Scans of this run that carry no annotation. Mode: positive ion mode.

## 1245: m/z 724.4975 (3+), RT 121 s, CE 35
x:173.4579; height:100
x:173.4688; height:20
x:177.1115; height:34
x:196.8481; height:9
x:198.5876; height:9
x:198.6060; height:8
x:205.2403; height:10
x:221.1378; height:17
x:222.1811; height:10
x:267.4446; height:10
x:341.7156; height:12
x:596.0613; height:11
x:763.7633; height:12
x:1007.5002; height:15
x:1420.3536; height:13
x:1602.9648; height:11
x:1826.3461; height:12
x:1988.9750; height:14

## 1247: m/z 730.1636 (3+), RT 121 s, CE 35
x:169.6273; height:9
x:173.4530; height:16
x:173.4622; height:100
x:177.1117; height:38
x:199.1244; height:14
x:221.1378; height:24
x:263.6163; height:9
x:265.1629; height:9
x:283.1741; height:12
x:311.2064; height:10
x:313.3091; height:11
x:347.5670; height:9
x:357.3355; height:14
x:371.2306; height:13
x:415.2534; height:11
x:647.6154; height:10
x:921.3788; height:10
x:1494.3364; height:9

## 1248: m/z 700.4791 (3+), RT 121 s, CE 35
x:173.4577; height:25
x:177.1117; height:100
x:178.1153; height:19
x:199.1256; height:18
x:221.1384; height:31
x:243.1514; height:18
x:283.1743; height:18
x:300.5247; height:18
x:335.8741; height:14
x:353.2172; height:20
x:374.8737; height:14
x:684.5267; height:18
x:754.9703; height:19
x:907.8700; height:18
x:932.1337; height:17
x:1028.6499; height:15
x:1059.0927; height:17
x:1633.9520; height:20

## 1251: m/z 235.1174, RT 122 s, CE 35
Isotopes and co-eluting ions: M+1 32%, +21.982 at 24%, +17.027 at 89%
x:57.0698; height:34
x:59.0490; height:45
x:86.0962; height:37
x:87.0438; height:65
x:89.0593; height:62
x:95.0489; height:25
x:101.0594; height:32
x:103.0387; height:100
x:133.0854; height:43
x:170.8372; height:29
x:179.1061; height:43
x:197.9345; height:29

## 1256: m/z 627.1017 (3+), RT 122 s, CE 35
x:173.4621; height:56
x:177.1119; height:100
x:199.1248; height:17
x:221.1382; height:48
x:243.1518; height:22
x:251.6644; height:34
x:265.1645; height:16
x:283.1746; height:15
x:313.3102; height:30
x:327.2007; height:14
x:357.3358; height:18
x:386.2058; height:13
x:397.2424; height:16
x:876.6631; height:21
x:920.6819; height:16
x:1031.6123; height:12
x:1092.6804; height:16
x:1476.5422; height:15

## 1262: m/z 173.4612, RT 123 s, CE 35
x:53.0390; height:100
x:54.8502; height:91
x:60.3370; height:98
x:64.2981; height:90
x:64.4820; height:92
x:84.3920; height:90
x:94.2016; height:94

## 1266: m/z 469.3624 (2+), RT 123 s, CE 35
x:105.0695; height:56
x:105.0730; height:12
x:133.0855; height:100
x:173.4613; height:96
x:177.1118; height:64
x:210.1553; height:13
x:221.1388; height:13
x:239.7543; height:13
x:250.4222; height:15
x:259.8754; height:13
x:291.8820; height:12
x:300.0127; height:13
x:459.2798; height:17
x:476.3401; height:14
x:606.4375; height:14
x:638.4894; height:14
x:738.3846; height:13
x:771.5245; height:15

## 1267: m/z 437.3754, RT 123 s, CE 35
x:73.0281; height:99
x:78.9399; height:56
x:89.0595; height:100
x:113.9783; height:69
x:131.0844; height:66
x:133.0850; height:70
x:232.0968; height:64
x:256.7285; height:63
x:285.0254; height:61
x:342.0172; height:70
x:413.9093; height:60
x:437.3734; height:62

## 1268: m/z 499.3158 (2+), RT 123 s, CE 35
x:101.3977; height:5
x:103.1593; height:6
x:105.0696; height:15
x:115.3376; height:6
x:125.4468; height:6
x:143.5640; height:6
x:152.3542; height:6
x:156.3008; height:7
x:164.4536; height:8
x:173.4587; height:100
x:251.0959; height:8
x:256.3927; height:8
x:293.0937; height:9
x:357.4408; height:9
x:379.8117; height:10
x:469.6425; height:8
x:542.0431; height:9
x:933.9519; height:9

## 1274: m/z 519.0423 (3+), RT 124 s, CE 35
x:133.0851; height:21
x:165.2258; height:20
x:168.2012; height:20
x:173.4238; height:18
x:173.4612; height:100
x:174.5664; height:21
x:269.1952; height:21
x:279.5604; height:27
x:335.1729; height:25
x:344.1935; height:21
x:421.1728; height:24
x:439.1656; height:23
x:461.2762; height:22
x:481.7551; height:21
x:530.9588; height:24
x:604.4227; height:22
x:773.7473; height:22

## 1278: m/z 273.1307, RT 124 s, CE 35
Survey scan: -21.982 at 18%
x:61.9778; height:2
x:189.8983; height:2
x:231.1132; height:3
x:241.0111; height:2
x:273.1304; height:100

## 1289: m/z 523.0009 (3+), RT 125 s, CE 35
x:131.0698; height:6
x:133.0855; height:100
x:155.0985; height:7
x:173.4549; height:14
x:173.4646; height:12
x:177.1117; height:58
x:199.1249; height:24
x:221.1379; height:37
x:229.6511; height:7
x:243.1511; height:11
x:265.1642; height:14
x:283.1747; height:11
x:309.1902; height:7
x:327.2009; height:6
x:353.2167; height:6
x:635.3868; height:7
x:679.4119; height:8
x:696.4378; height:6

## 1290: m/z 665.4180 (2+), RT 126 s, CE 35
x:117.0906; height:6
x:131.0698; height:6
x:133.0854; height:100
x:155.0983; height:6
x:173.4590; height:25
x:177.1116; height:40
x:199.1247; height:9
x:221.1378; height:26
x:243.1508; height:6
x:265.1641; height:7
x:309.1906; height:5
x:353.2164; height:7
x:397.2430; height:6
x:656.9034; height:6
x:1004.6152; height:5
x:1048.6434; height:6
x:1092.6692; height:6
x:1136.6925; height:7

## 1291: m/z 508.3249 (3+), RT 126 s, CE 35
x:131.0698; height:7
x:133.0854; height:100
x:155.0986; height:11
x:173.4556; height:12
x:173.4650; height:8
x:175.0960; height:7
x:177.1116; height:55
x:199.1248; height:26
x:221.1379; height:40
x:243.1509; height:12
x:251.6642; height:7
x:265.1641; height:15
x:283.1747; height:13
x:309.1901; height:8
x:353.2169; height:6
x:491.4305; height:10
x:591.3576; height:6
x:828.5135; height:6

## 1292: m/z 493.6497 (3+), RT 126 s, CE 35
x:133.0855; height:100
x:134.0886; height:6
x:146.0933; height:7
x:155.0985; height:7
x:173.4558; height:18
x:173.4653; height:9
x:175.0959; height:9
x:177.1117; height:61
x:199.1248; height:18
x:221.1378; height:31
x:229.6508; height:7
x:243.1509; height:13
x:265.1639; height:7
x:283.1744; height:11
x:327.2003; height:7
x:353.2167; height:10
x:503.3049; height:6
x:635.3848; height:6

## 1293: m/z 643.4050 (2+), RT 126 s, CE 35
x:117.0906; height:8
x:131.0699; height:8
x:133.0855; height:100
x:134.0889; height:8
x:175.0959; height:7
x:177.1117; height:46
x:199.1248; height:12
x:221.1379; height:36
x:221.6395; height:7
x:243.1513; height:7
x:283.1746; height:10
x:309.1906; height:7
x:353.2169; height:8
x:634.8908; height:13
x:635.3935; height:11
x:872.5393; height:7
x:960.5964; height:9
x:1004.6179; height:7

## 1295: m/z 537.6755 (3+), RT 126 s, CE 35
x:146.0934; height:9
x:155.0986; height:11
x:173.4585; height:58
x:175.0959; height:11
x:177.1117; height:100
x:199.1249; height:38
x:199.6264; height:10
x:221.1379; height:62
x:239.1487; height:11
x:243.1511; height:20
x:251.6644; height:10
x:265.1643; height:12
x:282.2784; height:24
x:283.1747; height:15
x:309.1901; height:9
x:327.2004; height:12
x:353.2165; height:10
x:397.2442; height:11

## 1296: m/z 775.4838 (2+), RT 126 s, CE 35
x:131.0700; height:9
x:133.0855; height:100
x:173.4608; height:26
x:175.0960; height:9
x:177.1117; height:42
x:199.1251; height:8
x:221.1379; height:31
x:243.1511; height:6
x:283.1745; height:10
x:353.2176; height:8
x:766.9709; height:8
x:767.4702; height:12
x:775.4831; height:11
x:1136.6986; height:8
x:1180.7228; height:8
x:1224.7477; height:8
x:1225.7528; height:7
x:1268.7729; height:7

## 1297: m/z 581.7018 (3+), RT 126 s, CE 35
x:155.0985; height:18
x:173.4538; height:11
x:173.4631; height:27
x:175.0959; height:12
x:177.1117; height:100
x:199.1249; height:41
x:221.1379; height:82
x:229.6512; height:20
x:239.1487; height:11
x:243.1512; height:18
x:251.6640; height:16
x:265.1640; height:19
x:283.1749; height:23
x:309.1903; height:15
x:353.2167; height:20
x:723.4404; height:11
x:767.4610; height:10
x:828.5156; height:11

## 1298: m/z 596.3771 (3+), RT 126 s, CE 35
x:155.0985; height:20
x:173.4564; height:40
x:173.4660; height:15
x:177.1118; height:100
x:199.1248; height:54
x:221.1379; height:70
x:229.6510; height:21
x:243.1511; height:27
x:251.6637; height:13
x:265.1642; height:26
x:283.1749; height:19
x:309.1910; height:18
x:353.2173; height:18
x:579.4821; height:15
x:767.4662; height:13
x:775.4834; height:15
x:872.5395; height:14
x:1004.6193; height:17

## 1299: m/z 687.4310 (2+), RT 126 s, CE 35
x:131.0699; height:7
x:133.0856; height:100
x:175.0960; height:7
x:177.1118; height:45
x:199.1250; height:22
x:221.1381; height:29
x:243.1510; height:7
x:265.1644; height:8
x:283.1749; height:12
x:353.2172; height:8
x:397.2442; height:7
x:678.9198; height:7
x:679.4193; height:8
x:1004.6227; height:8
x:1005.6241; height:7
x:1092.6731; height:7
x:1136.6989; height:6
x:1180.7301; height:7

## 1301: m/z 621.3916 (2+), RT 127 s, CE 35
x:131.0698; height:8
x:133.0854; height:100
x:173.4532; height:13
x:173.4625; height:54
x:175.0968; height:6
x:177.1117; height:45
x:199.1248; height:13
x:221.1378; height:21
x:243.1511; height:12
x:283.1747; height:9
x:612.8798; height:11
x:621.3880; height:6
x:828.5139; height:6
x:872.5440; height:6
x:916.5654; height:8
x:960.5909; height:7
x:1004.6128; height:9
x:1048.6432; height:6

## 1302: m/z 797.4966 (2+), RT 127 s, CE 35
x:133.0855; height:100
x:155.0991; height:8
x:173.4605; height:76
x:175.0965; height:8
x:177.1116; height:43
x:188.1306; height:6
x:199.1245; height:9
x:207.6376; height:8
x:221.1378; height:27
x:229.6515; height:7
x:265.1639; height:7
x:283.1750; height:6
x:309.1900; height:10
x:369.3252; height:6
x:379.1474; height:6
x:403.0583; height:7
x:789.4838; height:9
x:797.4880; height:8

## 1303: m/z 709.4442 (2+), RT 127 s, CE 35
x:131.0699; height:7
x:133.0855; height:100
x:173.4581; height:67
x:177.1117; height:58
x:199.1249; height:19
x:207.6378; height:10
x:219.1219; height:8
x:221.1382; height:26
x:229.6508; height:7
x:243.1516; height:10
x:265.1637; height:8
x:700.9292; height:9
x:701.4348; height:10
x:916.5593; height:8
x:1007.0870; height:6
x:1048.6475; height:11
x:1137.6932; height:9
x:1180.7211; height:9

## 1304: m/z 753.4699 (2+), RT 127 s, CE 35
x:131.0700; height:9
x:133.0855; height:100
x:134.0892; height:6
x:173.4585; height:52
x:175.0963; height:10
x:177.1118; height:33
x:199.1246; height:7
x:221.1377; height:24
x:251.6643; height:7
x:265.1646; height:6
x:309.1894; height:8
x:753.4725; height:15
x:839.6163; height:5
x:919.2479; height:5
x:1048.6406; height:7
x:1136.7008; height:11
x:1181.7277; height:10
x:1476.5216; height:7

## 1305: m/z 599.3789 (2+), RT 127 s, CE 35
x:117.0905; height:6
x:133.0855; height:100
x:173.4619; height:34
x:175.0961; height:7
x:177.1117; height:43
x:199.1247; height:18
x:207.6381; height:11
x:221.1379; height:31
x:243.1504; height:6
x:265.1641; height:10
x:353.2168; height:10
x:591.3694; height:7
x:784.4869; height:7
x:828.5146; height:10
x:872.5380; height:12
x:916.5692; height:8
x:943.5630; height:7
x:960.5902; height:10

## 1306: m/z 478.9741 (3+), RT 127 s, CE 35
x:124.0804; height:9
x:131.0700; height:8
x:133.0855; height:100
x:147.3493; height:7
x:147.3590; height:8
x:155.0986; height:6
x:173.4570; height:8
x:175.0960; height:7
x:177.1118; height:55
x:199.1247; height:20
x:221.1378; height:31
x:221.6402; height:8
x:239.1484; height:6
x:243.1507; height:8
x:283.1744; height:9
x:353.2160; height:10
x:459.2816; height:7
x:635.3845; height:8

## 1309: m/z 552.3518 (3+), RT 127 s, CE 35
x:155.0987; height:11
x:173.4604; height:100
x:177.1116; height:96
x:199.1246; height:23
x:221.1379; height:40
x:229.6512; height:12
x:239.5948; height:10
x:243.1512; height:26
x:251.6631; height:11
x:347.5052; height:12
x:353.2169; height:12
x:397.2440; height:17
x:397.2774; height:11
x:494.6612; height:11
x:543.4833; height:12
x:1235.9615; height:12
x:1504.5936; height:13
x:1568.5333; height:12

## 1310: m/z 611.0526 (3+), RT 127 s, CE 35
x:155.0989; height:12
x:173.4570; height:100
x:173.4661; height:18
x:177.1116; height:38
x:216.9876; height:9
x:221.1378; height:48
x:246.7544; height:10
x:265.1645; height:13
x:305.1762; height:9
x:507.3710; height:10
x:602.5272; height:10
x:639.7620; height:10
x:784.4890; height:14
x:855.5170; height:12
x:916.5561; height:10
x:950.3192; height:11
x:1048.6495; height:11
x:1476.5204; height:12

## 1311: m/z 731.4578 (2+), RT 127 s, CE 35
x:131.0699; height:8
x:133.0855; height:100
x:139.8220; height:7
x:173.4611; height:17
x:177.1118; height:41
x:221.1382; height:29
x:233.8957; height:8
x:235.6376; height:9
x:251.2439; height:7
x:265.1632; height:10
x:293.8832; height:8
x:309.1904; height:10
x:470.9790; height:9
x:535.7104; height:9
x:565.4374; height:8
x:638.9730; height:8
x:722.6739; height:9
x:921.8272; height:9

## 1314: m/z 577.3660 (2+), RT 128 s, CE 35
x:117.0906; height:6
x:124.0803; height:8
x:131.0696; height:7
x:133.0855; height:100
x:134.0887; height:7
x:173.4604; height:63
x:177.1117; height:57
x:199.1250; height:17
x:221.1379; height:38
x:229.6512; height:6
x:243.1510; height:8
x:283.1740; height:8
x:327.2012; height:10
x:568.8531; height:10
x:784.4842; height:8
x:811.4902; height:6
x:828.5150; height:10
x:872.5423; height:7

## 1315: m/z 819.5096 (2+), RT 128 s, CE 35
x:173.4530; height:30
x:173.4630; height:100
x:175.0962; height:13
x:177.1116; height:61
x:184.8578; height:14
x:209.4083; height:12
x:221.1379; height:51
x:266.9395; height:12
x:360.4910; height:10
x:397.2436; height:12
x:560.3478; height:12
x:800.6813; height:11
x:810.9997; height:13
x:811.4978; height:39
x:819.5093; height:30
x:872.9357; height:13
x:960.5858; height:13
x:1317.3059; height:12

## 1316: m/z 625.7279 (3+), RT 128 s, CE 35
x:155.0988; height:14
x:168.1062; height:11
x:173.4581; height:69
x:177.1117; height:100
x:178.1151; height:10
x:199.1248; height:37
x:221.1379; height:59
x:229.6511; height:15
x:243.1510; height:24
x:251.6640; height:14
x:265.1646; height:16
x:270.8405; height:11
x:353.2164; height:13
x:767.4678; height:15
x:811.4895; height:13
x:841.5145; height:19
x:916.5653; height:13
x:960.5882; height:12

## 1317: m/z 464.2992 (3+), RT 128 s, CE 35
x:124.0804; height:10
x:133.0855; height:100
x:155.0985; height:7
x:173.4562; height:54
x:173.4658; height:20
x:177.1116; height:58
x:195.1224; height:6
x:199.1247; height:25
x:221.1380; height:30
x:239.1491; height:6
x:243.1513; height:12
x:327.1995; height:7
x:447.4046; height:19
x:459.2784; height:7
x:547.3320; height:10
x:591.3569; height:6
x:635.3804; height:7
x:652.4146; height:7

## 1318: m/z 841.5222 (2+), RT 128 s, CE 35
x:147.3347; height:26
x:147.3537; height:30
x:147.3625; height:33
x:147.3711; height:33
x:147.3806; height:27
x:155.0987; height:29
x:173.4568; height:40
x:175.0959; height:25
x:177.1118; height:100
x:219.1232; height:24
x:221.1378; height:61
x:353.2164; height:38
x:592.1368; height:23
x:641.3699; height:23
x:726.9158; height:23
x:841.5222; height:52
x:1313.8062; height:38
x:1348.3784; height:26

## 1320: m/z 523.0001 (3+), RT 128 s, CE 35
x:131.0701; height:6
x:133.0855; height:100
x:155.0987; height:6
x:173.4532; height:9
x:173.4623; height:46
x:175.6125; height:6
x:177.1036; height:7
x:177.1117; height:58
x:199.1246; height:24
x:221.1378; height:45
x:221.6392; height:6
x:243.1506; height:18
x:245.0274; height:6
x:309.1911; height:8
x:337.5099; height:6
x:353.2169; height:10
x:740.4630; height:9
x:1136.6903; height:6

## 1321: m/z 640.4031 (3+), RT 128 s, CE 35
x:169.3032; height:8
x:173.4579; height:100
x:177.1118; height:29
x:221.1381; height:30
x:226.2232; height:10
x:229.6504; height:9
x:243.1505; height:15
x:265.1618; height:10
x:327.1992; height:9
x:357.0917; height:9
x:470.9142; height:9
x:491.1789; height:10
x:543.0092; height:9
x:591.9294; height:10
x:614.0525; height:12
x:623.5049; height:25
x:642.8482; height:9
x:841.5132; height:10

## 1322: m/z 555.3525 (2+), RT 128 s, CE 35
x:131.0698; height:10
x:133.0855; height:100
x:134.0889; height:8
x:173.4612; height:94
x:177.1117; height:55
x:199.1247; height:27
x:221.1380; height:23
x:221.6392; height:9
x:239.1476; height:9
x:243.1510; height:13
x:265.1647; height:7
x:353.2164; height:13
x:371.2293; height:8
x:397.2421; height:9
x:546.8384; height:8
x:784.4897; height:11
x:828.5035; height:10
x:855.5041; height:8

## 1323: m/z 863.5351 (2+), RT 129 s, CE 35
x:161.1171; height:13
x:173.4590; height:100
x:175.0960; height:15
x:177.1118; height:85
x:199.1246; height:22
x:221.1381; height:55
x:297.7656; height:13
x:397.2432; height:19
x:441.2678; height:12
x:855.0255; height:15
x:863.5317; height:23
x:1037.8821; height:13
x:1181.7247; height:15
x:1252.7384; height:14
x:1268.7657; height:14
x:1269.7687; height:14
x:1312.7969; height:15
x:1356.8317; height:17

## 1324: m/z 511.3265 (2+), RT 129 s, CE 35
x:102.0672; height:11
x:133.0855; height:100
x:134.0888; height:7
x:147.3557; height:7
x:147.3662; height:8
x:173.4613; height:9
x:177.1117; height:60
x:199.1246; height:19
x:221.1377; height:35
x:243.1512; height:13
x:283.1741; height:9
x:327.2008; height:16
x:494.3025; height:14
x:679.4094; height:8
x:696.4368; height:7
x:740.4659; height:10
x:767.4629; height:7
x:784.4904; height:7

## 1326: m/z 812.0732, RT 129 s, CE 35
x:87.0353; height:45
x:126.9191; height:71
x:143.8296; height:66
x:175.0086; height:83
x:192.0952; height:100
x:334.8546; height:91
x:445.0391; height:96
x:592.0884; height:94
x:794.2502; height:90

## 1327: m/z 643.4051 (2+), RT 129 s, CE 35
x:131.0698; height:11
x:133.0855; height:100
x:173.4606; height:94
x:177.1117; height:50
x:199.1242; height:17
x:206.2788; height:10
x:206.9021; height:8
x:221.1375; height:27
x:233.8259; height:8
x:249.8231; height:9
x:274.0470; height:9
x:340.1715; height:9
x:353.2162; height:13
x:429.0913; height:8
x:491.8419; height:10
x:635.3889; height:13
x:1004.6176; height:11
x:1248.6271; height:12

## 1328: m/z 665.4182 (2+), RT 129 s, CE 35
x:131.0699; height:11
x:133.0855; height:100
x:173.4615; height:61
x:175.0960; height:9
x:177.1117; height:46
x:199.1250; height:10
x:211.5350; height:7
x:221.1380; height:32
x:265.1636; height:10
x:333.5179; height:7
x:353.2164; height:8
x:412.0179; height:7
x:440.9073; height:8
x:647.9973; height:7
x:657.4084; height:10
x:765.2545; height:8
x:811.4904; height:8
x:1137.7058; height:11

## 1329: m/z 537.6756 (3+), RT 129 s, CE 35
x:155.0984; height:25
x:173.4562; height:100
x:173.4655; height:30
x:177.1117; height:92
x:199.1250; height:47
x:221.1380; height:89
x:229.6513; height:18
x:256.1644; height:21
x:265.1646; height:28
x:282.2785; height:43
x:309.1904; height:19
x:397.2434; height:25
x:614.0081; height:17
x:635.3862; height:20
x:687.9324; height:19
x:873.8557; height:19
x:964.9647; height:17
x:1041.0259; height:18

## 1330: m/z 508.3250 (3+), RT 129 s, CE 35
x:133.0855; height:100
x:146.0932; height:7
x:155.0986; height:6
x:173.4579; height:42
x:175.0964; height:6
x:177.1117; height:57
x:199.1249; height:12
x:221.1378; height:30
x:221.6396; height:7
x:239.1485; height:6
x:243.1506; height:10
x:265.1639; height:12
x:309.1901; height:12
x:385.0167; height:6
x:491.4304; height:22
x:591.3586; height:9
x:784.4897; height:9
x:828.5074; height:6

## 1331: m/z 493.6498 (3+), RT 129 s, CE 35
x:133.0855; height:100
x:134.0887; height:8
x:147.3557; height:9
x:147.3638; height:7
x:155.0985; height:14
x:173.4599; height:9
x:175.0962; height:9
x:177.1117; height:61
x:199.1248; height:14
x:207.6380; height:7
x:221.1379; height:38
x:221.6389; height:7
x:243.1508; height:9
x:265.1640; height:8
x:547.3359; height:6
x:591.3539; height:7
x:635.3867; height:9
x:679.4090; height:7

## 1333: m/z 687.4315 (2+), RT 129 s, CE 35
x:133.0854; height:100
x:165.9735; height:11
x:173.4554; height:66
x:173.4648; height:43
x:177.1116; height:64
x:191.9902; height:11
x:216.6295; height:11
x:221.1379; height:26
x:239.0301; height:12
x:309.4248; height:15
x:316.8235; height:12
x:378.5505; height:13
x:430.7384; height:12
x:495.7920; height:12
x:678.9171; height:16
x:921.7636; height:13
x:960.5842; height:12
x:981.1864; height:13

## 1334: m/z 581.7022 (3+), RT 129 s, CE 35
x:162.2115; height:8
x:173.4603; height:100
x:177.1118; height:49
x:178.0370; height:8
x:199.1245; height:26
x:206.7422; height:9
x:212.7190; height:8
x:219.7250; height:11
x:221.1380; height:34
x:225.9062; height:9
x:230.2859; height:10
x:235.1386; height:10
x:239.1488; height:10
x:240.7482; height:11
x:251.6645; height:13
x:309.1902; height:16
x:681.0518; height:12
x:753.9722; height:12

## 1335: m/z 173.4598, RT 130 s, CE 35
x:55.9342; height:10
x:56.3988; height:8
x:79.3460; height:8
x:80.1722; height:7
x:81.5465; height:6
x:86.0252; height:7
x:94.4239; height:6
x:136.3812; height:6
x:169.5627; height:7
x:173.4580; height:100

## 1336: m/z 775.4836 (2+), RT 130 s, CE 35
x:133.0855; height:90
x:155.9009; height:16
x:173.4546; height:97
x:173.4643; height:100
x:177.1114; height:40
x:186.0831; height:21
x:221.1375; height:26
x:247.3819; height:22
x:293.5381; height:18
x:298.0993; height:19
x:367.9438; height:22
x:916.6874; height:24

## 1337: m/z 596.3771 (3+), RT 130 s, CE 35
x:147.3421; height:19
x:147.3507; height:27
x:147.3608; height:27
x:147.3681; height:26
x:147.3761; height:15
x:173.4574; height:28
x:177.1117; height:100
x:199.1246; height:15
x:221.1385; height:34
x:243.1509; height:31
x:265.1639; height:17
x:327.2016; height:22
x:435.6269; height:15
x:579.4814; height:29
x:632.5200; height:15
x:696.4363; height:17
x:711.8398; height:16
x:1504.9749; height:15

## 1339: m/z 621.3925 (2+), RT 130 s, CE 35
x:117.0906; height:11
x:133.0855; height:100
x:173.4541; height:13
x:173.4637; height:22
x:177.1116; height:44
x:199.1246; height:15
x:221.1379; height:27
x:229.6506; height:8
x:243.1508; height:11
x:273.6779; height:6
x:283.1745; height:6
x:353.2165; height:8
x:613.3802; height:6
x:872.5414; height:6
x:899.5349; height:6
x:916.5676; height:9
x:960.5956; height:8
x:961.5977; height:6

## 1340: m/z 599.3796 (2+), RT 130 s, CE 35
x:117.0907; height:8
x:133.0854; height:100
x:173.4578; height:34
x:177.1116; height:41
x:199.1247; height:17
x:221.1379; height:25
x:243.1519; height:7
x:265.1636; height:6
x:283.1743; height:11
x:309.1900; height:9
x:353.2174; height:6
x:397.2418; height:6
x:590.8656; height:6
x:899.5420; height:6
x:916.5631; height:9
x:960.5959; height:7
x:1004.6185; height:6
x:1005.6176; height:8

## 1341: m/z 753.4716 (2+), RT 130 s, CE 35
x:131.0698; height:10
x:133.0855; height:100
x:134.0889; height:7
x:173.4527; height:10
x:173.4619; height:71
x:175.0958; height:9
x:177.1116; height:43
x:199.1249; height:16
x:221.1377; height:24
x:239.1478; height:7
x:243.1512; height:12
x:265.1635; height:7
x:283.1751; height:9
x:353.2172; height:9
x:744.9590; height:9
x:745.4573; height:19
x:753.4695; height:15
x:1180.7219; height:9

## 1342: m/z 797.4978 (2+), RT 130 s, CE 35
x:133.0855; height:100
x:147.3497; height:8
x:147.3589; height:15
x:147.3682; height:8
x:173.4610; height:10
x:177.1118; height:52
x:199.1248; height:15
x:221.1381; height:28
x:229.6513; height:14
x:243.1512; height:8
x:283.1740; height:9
x:309.1900; height:12
x:789.4861; height:14
x:1136.6953; height:9
x:1213.8333; height:8
x:1268.7747; height:8
x:1313.7947; height:8
x:1357.8263; height:8

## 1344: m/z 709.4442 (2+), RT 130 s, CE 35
x:131.0699; height:7
x:133.0854; height:100
x:173.4573; height:53
x:177.1116; height:42
x:199.1252; height:14
x:221.1378; height:20
x:243.1512; height:9
x:307.0838; height:7
x:317.6854; height:7
x:353.2155; height:10
x:445.4679; height:8
x:456.0563; height:8
x:496.2700; height:10
x:552.3281; height:8
x:664.4528; height:14
x:700.9321; height:8
x:1092.6613; height:8
x:1130.3298; height:8

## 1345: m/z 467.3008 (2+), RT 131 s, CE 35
x:102.0673; height:8
x:133.0855; height:100
x:155.0987; height:11
x:173.4578; height:63
x:177.1117; height:67
x:199.1248; height:17
x:199.6266; height:9
x:210.3189; height:9
x:221.1379; height:38
x:239.1490; height:8
x:283.1748; height:15
x:302.3831; height:8
x:312.7980; height:8
x:450.2740; height:11
x:547.3296; height:9
x:635.3860; height:11
x:723.4304; height:10
x:781.5882; height:10

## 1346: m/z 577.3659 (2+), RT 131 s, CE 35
x:124.0800; height:7
x:131.0699; height:10
x:133.0855; height:100
x:173.4540; height:23
x:173.4634; height:48
x:177.1117; height:54
x:199.1247; height:12
x:207.6385; height:7
x:221.1378; height:23
x:223.1537; height:6
x:265.1647; height:8
x:353.2166; height:11
x:416.0056; height:7
x:568.8511; height:12
x:679.4112; height:8
x:784.4966; height:6
x:883.9542; height:6
x:916.5599; height:6

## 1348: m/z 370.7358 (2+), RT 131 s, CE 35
x:89.0593; height:76
x:121.0644; height:68
x:133.0855; height:76
x:147.3432; height:23
x:147.3524; height:22
x:147.3630; height:31
x:147.3710; height:20
x:147.3820; height:19
x:165.0908; height:35
x:173.4560; height:23
x:173.4629; height:31
x:195.7341; height:20
x:227.1273; height:100
x:285.3589; height:18
x:355.0695; height:29
x:356.4442; height:19
x:498.9983; height:21
x:553.3709; height:19

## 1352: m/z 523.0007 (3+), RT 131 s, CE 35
x:133.0854; height:100
x:135.1070; height:6
x:155.0985; height:7
x:169.1450; height:6
x:173.4586; height:62
x:177.1115; height:48
x:179.8373; height:7
x:199.1246; height:16
x:221.1379; height:39
x:243.0870; height:8
x:254.5185; height:7
x:265.1636; height:15
x:283.1754; height:12
x:670.3897; height:8
x:724.4393; height:8
x:782.8784; height:9
x:872.5416; height:10
x:1004.6216; height:10

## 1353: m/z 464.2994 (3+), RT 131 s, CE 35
x:124.0800; height:10
x:133.0855; height:100
x:153.1417; height:11
x:173.4541; height:44
x:173.4636; height:60
x:177.1115; height:65
x:186.5442; height:12
x:195.1221; height:18
x:197.6242; height:12
x:205.8356; height:13
x:232.6214; height:14
x:359.6938; height:15
x:447.4041; height:67
x:527.3707; height:13
x:533.6281; height:16
x:646.8917; height:14
x:764.9379; height:15
x:1136.1207; height:16

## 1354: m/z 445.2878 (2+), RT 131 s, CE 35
x:133.0854; height:100
x:147.3401; height:11
x:147.3499; height:19
x:147.3598; height:17
x:147.3691; height:12
x:147.3795; height:15
x:155.0989; height:14
x:173.4592; height:21
x:177.1116; height:55
x:199.1260; height:15
x:221.1378; height:27
x:222.1408; height:11
x:283.1747; height:15
x:537.8619; height:14
x:549.3179; height:17
x:723.4202; height:16
x:822.4755; height:13
x:853.6212; height:13

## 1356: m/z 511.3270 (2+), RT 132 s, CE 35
x:105.2140; height:9
x:133.0855; height:100
x:173.4539; height:31
x:173.4633; height:70
x:177.1117; height:39
x:199.1243; height:13
x:213.2137; height:10
x:221.1380; height:15
x:283.1741; height:11
x:311.8960; height:9
x:327.2018; height:20
x:386.8364; height:12
x:494.3010; height:13
x:494.8045; height:11
x:563.5653; height:10
x:679.4089; height:12
x:792.4465; height:11
x:957.1429; height:11

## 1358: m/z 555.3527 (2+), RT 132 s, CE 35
x:120.6341; height:11
x:121.7968; height:11
x:125.4760; height:11
x:127.8550; height:12
x:133.0855; height:100
x:134.2187; height:14
x:164.0143; height:12
x:168.3684; height:11
x:173.4572; height:29
x:177.1118; height:35
x:195.6290; height:13
x:199.1249; height:23
x:221.1377; height:22
x:225.7096; height:17
x:271.8173; height:15
x:371.2278; height:18
x:658.3002; height:16
x:662.0169; height:17

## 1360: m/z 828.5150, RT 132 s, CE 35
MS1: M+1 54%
x:89.0593; height:84
x:97.9171; height:15
x:100.0506; height:18
x:131.0697; height:21
x:133.0856; height:100
x:135.8415; height:26
x:150.9935; height:24
x:289.8050; height:29
x:348.1450; height:38
x:544.0942; height:31
x:592.2616; height:34
x:605.6064; height:30
x:610.8373; height:31
x:616.9951; height:29
x:627.1558; height:30
x:646.6619; height:29
x:732.2595; height:30
x:782.4187; height:30

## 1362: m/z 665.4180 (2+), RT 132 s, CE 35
x:131.0697; height:8
x:133.0855; height:100
x:173.4592; height:78
x:175.9878; height:8
x:177.1116; height:38
x:207.6381; height:12
x:221.1377; height:21
x:283.1743; height:13
x:286.6947; height:9
x:305.2704; height:9
x:353.2169; height:10
x:404.5898; height:8
x:441.5384; height:8
x:449.9801; height:9
x:648.3913; height:11
x:656.9085; height:10
x:675.2333; height:9
x:1048.6444; height:11

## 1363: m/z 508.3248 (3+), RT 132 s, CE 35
x:133.0855; height:100
x:155.0979; height:10
x:173.4561; height:68
x:173.4654; height:26
x:177.1118; height:70
x:199.1249; height:22
x:221.1375; height:23
x:230.2551; height:11
x:237.3243; height:12
x:243.1511; height:15
x:283.1742; height:13
x:491.4307; height:77
x:500.7643; height:11
x:591.3554; height:10
x:636.8353; height:12
x:672.4991; height:11
x:934.3632; height:12
x:1303.9692; height:14

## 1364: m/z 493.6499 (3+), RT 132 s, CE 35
x:132.8068; height:8
x:133.0855; height:75
x:173.4523; height:19
x:173.4614; height:100
x:175.0964; height:8
x:177.1116; height:29
x:184.3597; height:9
x:191.5458; height:10
x:199.1250; height:10
x:221.1380; height:29
x:286.4910; height:10
x:290.9802; height:10
x:299.2684; height:9
x:341.7522; height:10
x:1170.7727; height:12
x:1285.0237; height:11
x:1393.3328; height:11
x:1421.5596; height:11

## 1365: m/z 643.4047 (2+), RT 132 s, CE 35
x:126.1020; height:7
x:133.0855; height:77
x:138.8626; height:7
x:154.9078; height:7
x:155.0518; height:7
x:161.4445; height:8
x:173.4585; height:100
x:177.1120; height:28
x:193.5511; height:8
x:199.1248; height:17
x:221.1381; height:19
x:226.1361; height:8
x:293.0022; height:9
x:319.7170; height:8
x:433.4334; height:8
x:667.4351; height:9
x:734.6156; height:10
x:753.7370; height:11

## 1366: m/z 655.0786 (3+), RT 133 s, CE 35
x:168.2887; height:43
x:173.4557; height:71
x:173.4635; height:99
x:180.8773; height:51
x:182.9254; height:50
x:184.8052; height:49
x:189.8408; height:46
x:203.7151; height:47
x:204.1235; height:53
x:226.7656; height:48
x:306.0890; height:54
x:637.3882; height:100
x:1074.9835; height:63

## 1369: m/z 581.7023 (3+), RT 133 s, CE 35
x:151.6277; height:13
x:173.4553; height:100
x:173.4650; height:67
x:173.8799; height:14
x:177.1119; height:36
x:190.7670; height:16
x:213.1799; height:19
x:221.1374; height:31
x:227.5208; height:15
x:258.3746; height:15
x:329.1229; height:16
x:343.5445; height:22
x:432.4251; height:20
x:537.5360; height:19
x:608.1728; height:19
x:673.9440; height:19
x:681.4624; height:18
x:766.4650; height:20

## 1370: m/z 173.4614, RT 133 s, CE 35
x:50.0432; height:100
x:55.0608; height:82
x:55.9342; height:99
x:66.9604; height:69
x:87.9509; height:96

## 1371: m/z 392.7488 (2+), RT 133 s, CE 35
x:87.0433; height:57
x:89.0594; height:86
x:133.0858; height:73
x:136.3672; height:61
x:147.3242; height:60
x:147.3425; height:90
x:147.3519; height:81
x:147.3605; height:79
x:147.3701; height:74
x:152.9649; height:54
x:173.4579; height:100
x:228.0969; height:62
x:306.1485; height:65
x:311.3268; height:61
x:318.5410; height:65
x:336.9496; height:62
x:352.7939; height:61
x:630.2195; height:66

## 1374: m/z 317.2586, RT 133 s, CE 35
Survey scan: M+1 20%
x:66.9247; height:4
x:82.0525; height:4
x:84.0805; height:11
x:133.0859; height:5
x:151.8687; height:4
x:162.2011; height:4
x:260.1871; height:6
x:276.1666; height:5
x:317.2585; height:100

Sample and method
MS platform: Obitrap ID-X Tribrid
Method: HILIC, positive ESI, metabolomics
Run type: blank
Project: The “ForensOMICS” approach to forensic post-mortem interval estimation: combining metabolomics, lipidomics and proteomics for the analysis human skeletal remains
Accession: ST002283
